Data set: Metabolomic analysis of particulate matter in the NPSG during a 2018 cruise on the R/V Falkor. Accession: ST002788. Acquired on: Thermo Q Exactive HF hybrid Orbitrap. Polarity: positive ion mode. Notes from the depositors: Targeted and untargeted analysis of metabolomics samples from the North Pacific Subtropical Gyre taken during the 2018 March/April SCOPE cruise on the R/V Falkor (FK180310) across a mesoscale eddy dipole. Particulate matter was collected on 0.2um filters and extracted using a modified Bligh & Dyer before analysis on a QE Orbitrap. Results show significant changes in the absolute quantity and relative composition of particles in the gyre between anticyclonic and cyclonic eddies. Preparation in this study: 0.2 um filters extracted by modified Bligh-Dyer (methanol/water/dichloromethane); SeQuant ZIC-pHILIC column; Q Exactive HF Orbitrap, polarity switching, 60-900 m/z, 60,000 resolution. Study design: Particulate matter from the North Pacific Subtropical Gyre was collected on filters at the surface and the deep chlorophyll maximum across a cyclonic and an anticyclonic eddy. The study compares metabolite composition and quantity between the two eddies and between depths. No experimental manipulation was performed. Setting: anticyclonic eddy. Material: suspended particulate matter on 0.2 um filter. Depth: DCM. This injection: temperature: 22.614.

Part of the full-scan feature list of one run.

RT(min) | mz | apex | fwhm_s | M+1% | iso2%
8.65 | 255.108 | 5.5e4 | 17 | - | -
8.65 | 185.034 | 4.8e4 | 11 | - | -
8.65 | 177.091 | 3.9e4 | 10 | - | -
8.65 | 198.149 | 3.8e4 | 7 | - | -
8.67 | 145.061 | 2.3e5 | 16 | - | -
8.67 | 98.069 | 4.0e4 | 7 | - | -
8.67 | 147.117 | 3.7e4 | 8 | - | -
8.71 | 172.097 | 4.1e4 | 6 | - | -
8.71 | 142.055 | 3.8e4 | 11 | - | -
8.73 | 718.022 | 9.4e4 | 70 | - | -
8.73 | 102.022 | 3.8e4 | 14 | - | -
8.75 | 148.097 | 4.0e4 | 18 | - | -
8.76 | 149.063 | 1.6e5 | 18 | - | -
8.76 | 762.024 | 4.5e4 | 12 | - | -
8.76 | 101.080 | 4.4e4 | 42 | - | -
8.76 | 63.064 | 4.3e4 | 7 | - | -
8.76 | 611.055 | 3.9e4 | 14 | - | -
8.76 | 84.056 | 3.6e4 | 8 | - | -
8.76 | 269.175 | 3.5e4 | 9 | - | -
8.78 | 149.109 | 2.3e5 | 21 | - | -
8.78 | 213.099 | 1.9e5 | 172 | - | -
8.78 | 147.100 | 1.8e5 | 18 | - | -
8.78 | 720.019 | 8.7e4 | 68 | - | -
8.78 | 716.025 | 8.4e4 | 34 | - | -
8.78 | 266.160 | 5.7e4 | 22 | - | -
8.78 | 128.983 | 4.7e4 | 10 | - | -
8.78 | 714.030 | 4.7e4 | 17 | - | -
8.78 | 163.075 | 4.6e4 | 6 | - | -
8.78 | 237.149 | 3.9e4 | 30 | - | -
8.78 | 666.056 | 3.4e4 | 6 | - | -
8.79 | 87.045 | 6.8e4 | 27 | - | -
8.79 | 360.507 | 4.7e4 | 8 | - | -
8.79 | 138.055 | 4.2e4 | 12 | - | -
8.79 | 216.086 | 4.1e4 | 19 | - | -
8.79 | 320.171 | 3.5e4 | 7 | - | -
8.81 | 223.097 | 4.3e4 | 20 | - | -
8.84 | 223.064 | 6.7e4 | 15 | - | -
8.84 | 198.149 | 4.3e4 | 10 | - | -
8.85 | 345.003 | 6.6e4 | 47 | - | -
8.85 | 95.050 | 5.0e4 | 8 | - | -
8.88 | 90.056 | 7.7e4 | 28 | - | -
8.88 | 269.139 | 3.8e4 | 14 | - | -
8.90 | 192.102 | 3.9e4 | 25 | - | -
8.91 | 250.129 | 4.1e4 | 19 | - | -
8.91 | 197.154 | 3.4e4 | 9 | - | -
8.93 | 201.123 | 3.9e4 | 6 | - | -
8.94 | 343.042 | 4.2e4 | 29 | - | -
8.94 | 105.045 | 3.3e4 | 11 | - | -
8.96 | 200.002 | 6.0e4 | 51 | - | -
8.96 | 249.185 | 3.7e4 | 5 | - | -
8.96 | 196.067 | 3.6e4 | 9 | - | -
8.96 | 170.089 | 3.4e4 | 8 | - | -
8.98 | 75.094 | 5.9e4 | 5 | - | -
8.98 | 259.987 | 4.2e4 | 8 | - | -
8.99 | 189.124 | 1.2e5 | 16 | - | -
8.99 | 160.108 | 8.5e4 | 6 | - | -
9.01 | 141.067 | 4.2e4 | 24 | - | -
9.01 | 279.950 | 4.1e4 | 5 | - | -
9.01 | 157.134 | 4.1e4 | 12 | - | -
9.02 | 289.041 | 1.8e5 | 51 | - | -
9.02 | 723.052 | 1.6e5 | 47 | - | -
9.02 | 312.547 | 1.6e5 | 33 | - | -
9.02 | 267.159 | 3.3e4 | 13 | - | -
9.04 | 358.510 | 5.6e4 | 11 | - | -
9.04 | 99.092 | 3.8e4 | 12 | - | -
9.04 | 187.144 | 3.6e4 | 10 | - | -
9.05 | 194.070 | 4.2e4 | 25 | - | -
9.05 | 250.907 | 3.9e4 | 5 | - | -
9.05 | 303.903 | 3.3e4 | 15 | - | -
9.07 | 344.041 | 2.6e5 | 53 | - | -
9.07 | 366.549 | 1.5e5 | 29 | - | -
9.07 | 392.051 | 1.3e5 | 36 | - | -
9.08 | 195.069 | 1.2e5 | 11 | - | -
9.08 | 247.058 | 6.3e4 | 25 | - | -
9.08 | 156.033 | 5.5e4 | 29 | - | -
9.08 | 84.056 | 4.1e4 | 10 | - | -
9.10 | 498.058 | 7.0e4 | 34 | - | -
9.10 | 390.054 | 5.2e4 | 28 | - | -
9.10 | 131.070 | 4.4e4 | 8 | - | -
9.11 | 175.108 | 2.0e5 | 14 | - | -
9.14 | 311.549 | 1.9e5 | 26 | - | -
9.14 | 103.051 | 1.7e5 | 36 | - | -
9.14 | 313.546 | 1.1e5 | 26 | - | -
9.14 | 363.553 | 7.5e4 | 34 | - | -
9.14 | 874.572 | 6.3e4 | 20 | - | -
9.14 | 869.080 | 4.8e4 | 8 | - | -
9.14 | 598.023 | 4.6e4 | 6 | - | -
9.14 | 173.092 | 4.6e4 | 16 | - | -
9.16 | 116.107 | 1.6e5 | 6 | - | -
9.16 | 122.072 | 1.5e5 | 10 | - | -
9.16 | 500.054 | 8.4e4 | 30 | - | -
9.16 | 821.069 | 6.8e4 | 27 | - | -
9.16 | 183.161 | 6.5e4 | 18 | - | -
9.16 | 191.074 | 6.2e4 | 15 | - | -
9.16 | 550.563 | 5.6e4 | 29 | - | -
9.16 | 763.023 | 5.3e4 | 20 | - | -
9.16 | 165.961 | 5.2e4 | 49 | - | -
9.16 | 148.061 | 4.9e4 | 6 | - | -
9.16 | 873.573 | 4.6e4 | 14 | - | -
9.16 | 368.546 | 4.5e4 | 7 | - | -
9.16 | 722.052 | 4.3e4 | 36 | - | -
9.16 | 286.045 | 4.2e4 | 21 | - | -
9.16 | 254.149 | 3.9e4 | 9 | - | -
9.16 | 238.984 | 3.9e4 | 6 | - | -
9.17 | 872.077 | 2.5e5 | 26 | - | -
9.17 | 420.551 | 2.0e5 | 29 | - | -
9.17 | 656.070 | 1.9e5 | 46 | - | -
9.17 | 871.078 | 1.7e5 | 27 | - | -
9.17 | 365.550 | 1.6e5 | 27 | - | -
9.17 | 604.065 | 1.4e5 | 30 | - | -
9.17 | 713.567 | 1.4e5 | 31 | - | -
9.17 | 90.092 | 1.3e5 | 11 | - | -
9.17 | 232.044 | 1.3e5 | 56 | - | -
9.17 | 664.058 | 1.2e5 | 45 | - | -
9.17 | 553.558 | 1.1e5 | 34 | - | -
9.17 | 471.557 | 1.0e5 | 28 | - | -
9.17 | 473.554 | 9.7e4 | 24 | - | -
9.17 | 416.557 | 9.6e4 | 25 | - | -
9.17 | 716.561 | 8.4e4 | 15 | - | -
9.17 | 551.561 | 8.4e4 | 31 | - | -
9.17 | 105.104 | 8.0e4 | 4 | - | -
9.17 | 558.051 | 8.0e4 | 35 | - | -
9.17 | 555.555 | 7.9e4 | 29 | - | -
9.17 | 599.022 | 7.1e4 | 22 | - | -
9.17 | 611.054 | 6.9e4 | 19 | - | -
9.17 | 60.082 | 6.1e4 | 5 | - | -
9.17 | 548.066 | 5.3e4 | 40 | - | -
9.17 | 140.082 | 5.3e4 | 15 | - | -
9.17 | 872.575 | 3.8e4 | 14 | - | -
9.19 | 873.075 | 2.3e5 | 38 | - | -
9.19 | 337.051 | 1.9e5 | 40 | - | -
9.19 | 341.045 | 1.7e5 | 42 | - | -
9.19 | 549.065 | 1.7e5 | 29 | - | -
9.19 | 552.560 | 1.4e5 | 24 | - | -
9.19 | 712.569 | 1.1e5 | 37 | - | -
9.19 | 449.049 | 1.1e5 | 34 | - | -
9.19 | 88.064 | 1.1e5 | 65 | - | -
9.19 | 196.067 | 5.2e4 | 13 | - | -
9.19 | 710.570 | 5.0e4 | 26 | - | -
9.19 | 227.322 | 4.3e4 | 37 | - | -
9.21 | 310.550 | 1.1e5 | 35 | - | -
9.21 | 230.047 | 1.0e5 | 55 | - | -
9.21 | 185.034 | 4.5e4 | 5 | - | -
9.21 | 90.061 | 3.8e4 | 19 | - | -
9.22 | 557.053 | 1.6e5 | 30 | - | -
9.22 | 364.552 | 1.4e5 | 39 | - | -
9.22 | 204.123 | 1.1e5 | 8 | - | -
9.22 | 554.557 | 8.4e4 | 32 | - | -
9.22 | 234.041 | 6.6e4 | 56 | - | -
9.22 | 470.559 | 6.3e4 | 23 | - | -
9.22 | 130.980 | 6.2e4 | 51 | - | -
9.22 | 314.544 | 5.9e4 | 34 | - | -
9.22 | 422.548 | 5.3e4 | 29 | - | -
9.22 | 199.005 | 4.8e4 | 5 | - | -
9.22 | 758.031 | 4.5e4 | 17 | - | -
9.24 | 603.066 | 1.8e5 | 33 | - | -
9.24 | 184.145 | 1.2e5 | 7 | - | -
9.24 | 421.549 | 1.1e5 | 29 | - | -
9.24 | 115.557 | 5.3e4 | 40 | - | -
9.24 | 601.070 | 3.3e4 | 9 | - | -
9.25 | 140.107 | 7.6e4 | 10 | - | -
9.25 | 122.547 | 6.8e4 | 47 | - | -
9.25 | 654.073 | 5.6e4 | 25 | - | -
9.27 | 71.038 | 1.2e5 | 49 | - | -
9.27 | 105.091 | 6.2e4 | 53 | - | -
9.27 | 73.035 | 5.5e4 | 39 | - | -
9.28 | 86.097 | 1.0e5 | 6 | - | -
9.28 | 172.145 | 7.4e4 | 6 | - | -
9.28 | 819.072 | 6.0e4 | 30 | - | -
9.28 | 666.055 | 5.3e4 | 28 | - | -
9.28 | 358.510 | 5.0e4 | 20 | - | -
9.28 | 869.080 | 4.1e4 | 9 | - | -
9.28 | 176.992 | 3.5e4 | 17 | - | -
9.30 | 110.060 | 1.5e5 | 6 | - | -
9.30 | 397.045 | 1.4e5 | 44 | - | -
9.30 | 245.113 | 1.2e5 | 20 | - | -
9.30 | 134.118 | 1.0e5 | 6 | - | -
9.30 | 443.058 | 9.5e4 | 29 | - | -
9.30 | 219.960 | 9.3e4 | 53 | - | -
9.30 | 144.113 | 8.4e4 | 6 | - | -
9.30 | 138.103 | 6.1e4 | 6 | - | -
9.30 | 610.056 | 6.0e4 | 32 | - | -
9.30 | 95.050 | 3.9e4 | 19 | - | -
9.31 | 109.076 | 2.0e5 | 6 | - | -
9.31 | 137.063 | 2.0e5 | 5 | - | -
9.31 | 170.140 | 9.1e4 | 6 | - | -
9.31 | 760.028 | 7.0e4 | 38 | - | -
9.31 | 99.092 | 6.9e4 | 11 | - | -
9.31 | 759.029 | 6.6e4 | 25 | - | -
9.31 | 200.139 | 6.6e4 | 5 | - | -
9.31 | 121.089 | 4.2e4 | 20 | - | -
9.31 | 309.551 | 3.4e4 | 6 | - | -
9.33 | 73.077 | 2.5e5 | 6 | - | -
9.33 | 126.103 | 1.9e5 | 5 | - | -
9.33 | 714.566 | 1.5e5 | 29 | - | -
9.33 | 128.118 | 1.5e5 | 9 | - | -
9.33 | 172.007 | 1.4e5 | 54 | - | -
9.33 | 85.077 | 1.3e5 | 10 | - | -
9.33 | 472.556 | 1.0e5 | 29 | - | -
9.33 | 870.080 | 9.1e4 | 34 | - | -
